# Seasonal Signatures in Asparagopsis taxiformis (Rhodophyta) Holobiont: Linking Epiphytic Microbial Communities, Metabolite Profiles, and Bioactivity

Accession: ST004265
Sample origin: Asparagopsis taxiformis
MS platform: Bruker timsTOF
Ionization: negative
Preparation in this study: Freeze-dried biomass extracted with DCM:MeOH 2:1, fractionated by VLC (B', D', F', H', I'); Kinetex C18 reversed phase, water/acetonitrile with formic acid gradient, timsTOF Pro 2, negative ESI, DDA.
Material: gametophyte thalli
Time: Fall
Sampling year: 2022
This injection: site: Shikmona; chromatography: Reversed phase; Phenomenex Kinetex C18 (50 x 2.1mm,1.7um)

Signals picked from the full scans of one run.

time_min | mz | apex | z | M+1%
5.43 | 616.528 | 1.9e3 | - | -
5.43 | 440.182 | 1.9e3 | - | -
5.43 | 452.641 | 1.8e3 | - | -
5.43 | 625.516 | 1.7e3 | - | -
5.43 | 472.690 | 1.6e3 | - | -
5.43 | 262.822 | 1.5e3 | - | -
5.43 | 488.667 | 1.3e3 | - | -
5.45 | 157.124 | 8.1e3 | - | -
5.45 | 570.689 | 6.6e3 | - | -
5.45 | 572.688 | 4.7e3 | - | -
5.45 | 568.690 | 4.5e3 | - | -
5.45 | 436.728 | 4.2e3 | - | -
5.45 | 369.681 | 3.9e3 | - | -
5.45 | 482.715 | 2.3e3 | - | -
5.48 | 598.685 | 8.3e3 | - | -
5.48 | 394.725 | 6.4e3 | - | -
5.48 | 596.687 | 5.8e3 | - | -
5.48 | 600.683 | 5.7e3 | - | -
5.48 | 486.670 | 4.3e3 | - | -
5.48 | 373.102 | 4.2e3 | - | -
5.48 | 484.713 | 4.1e3 | - | -
5.48 | 678.612 | 3.9e3 | - | -
5.48 | 270.826 | 3.7e3 | - | -
5.48 | 478.677 | 3.7e3 | - | -
5.48 | 266.830 | 3.6e3 | - | -
5.48 | 375.101 | 3.6e3 | - | -
5.48 | 486.710 | 2.9e3 | - | -
5.48 | 602.680 | 2.4e3 | - | -
5.48 | 594.689 | 2.3e3 | - | -
5.48 | 436.690 | 2.1e3 | - | -
5.48 | 676.612 | 2.1e3 | - | -
5.48 | 524.735 | 2.0e3 | - | -
5.48 | 526.734 | 1.9e3 | - | -
5.48 | 315.159 | 1.9e3 | - | -
5.48 | 682.607 | 1.9e3 | - | -
5.48 | 162.920 | 1.6e3 | - | -
5.48 | 438.685 | 1.6e3 | - | -
5.48 | 566.596 | 1.5e3 | - | -
5.48 | 574.686 | 1.4e3 | - | -
5.50 | 268.828 | 7.6e3 | - | -
5.50 | 444.757 | 4.0e3 | - | -
5.50 | 456.675 | 3.7e3 | - | -
5.50 | 396.724 | 3.7e3 | - | -
5.50 | 450.751 | 3.6e3 | - | -
5.50 | 680.609 | 3.4e3 | - | -
5.50 | 392.727 | 2.9e3 | - | -
5.50 | 612.564 | 2.3e3 | - | -
5.50 | 726.598 | 2.3e3 | - | -
5.50 | 520.670 | 2.1e3 | - | -
5.50 | 610.567 | 1.8e3 | - | -
5.50 | 582.690 | 1.3e3 | - | -
5.53 | 528.663 | 5.6e3 | - | -
5.53 | 530.660 | 4.3e3 | - | -
5.53 | 227.104 | 3.8e3 | - | -
5.53 | 526.667 | 3.4e3 | - | -
5.53 | 202.051 | 3.0e3 | - | -
5.53 | 512.684 | 2.6e3 | - | -
5.53 | 554.662 | 1.9e3 | - | -
5.53 | 366.729 | 1.9e3 | - | -
5.53 | 552.660 | 1.8e3 | - | -
5.53 | 476.663 | 1.5e3 | - | -
5.53 | 434.755 | 1.4e3 | - | -
5.55 | 297.108 | 8.3e3 | - | -
5.55 | 488.599 | 8.1e3 | - | -
5.55 | 412.668 | 4.2e3 | - | -
5.55 | 309.172 | 4.1e3 | - | -
5.55 | 410.670 | 3.3e3 | - | -
5.55 | 414.668 | 2.8e3 | - | -
5.55 | 396.839 | 1.5e3 | - | -
5.55 | 264.820 | 1.4e3 | - | -
5.55 | 394.842 | 1.3e3 | - | -
5.57 | 426.851 | 5.3e3 | - | -
5.57 | 454.701 | 3.7e3 | - | -
5.57 | 424.852 | 3.3e3 | - | -
5.57 | 671.684 | 2.9e3 | - | -
5.57 | 450.706 | 2.6e3 | - | -
5.57 | 673.682 | 2.6e3 | - | -
5.57 | 428.848 | 2.0e3 | - | -
5.57 | 358.716 | 1.9e3 | - | -
5.57 | 456.698 | 1.9e3 | - | -
5.57 | 717.493 | 1.6e3 | - | -
5.57 | 426.748 | 1.2e3 | - | -
5.59 | 452.663 | 7.0e3 | - | -
5.59 | 450.665 | 5.5e3 | - | -
5.59 | 454.660 | 5.4e3 | - | -
5.59 | 356.719 | 4.6e3 | - | -
5.59 | 524.683 | 4.4e3 | - | -
5.59 | 354.721 | 4.0e3 | - | -
5.59 | 526.682 | 3.6e3 | - | -
5.59 | 452.703 | 3.1e3 | - | -
5.59 | 408.840 | 2.7e3 | - | -
5.59 | 719.491 | 1.8e3 | - | -
5.59 | 430.743 | 1.8e3 | - | -
5.59 | 272.823 | 1.7e3 | - | -
5.59 | 378.829 | 1.4e3 | - | -
5.59 | 392.762 | 1.4e3 | - | -
5.59 | 632.604 | 1.4e3 | - | -
5.59 | 406.842 | 1.3e3 | - | -
5.59 | 499.686 | 1.2e3 | - | -
5.61 | 502.643 | 5.0e3 | - | -
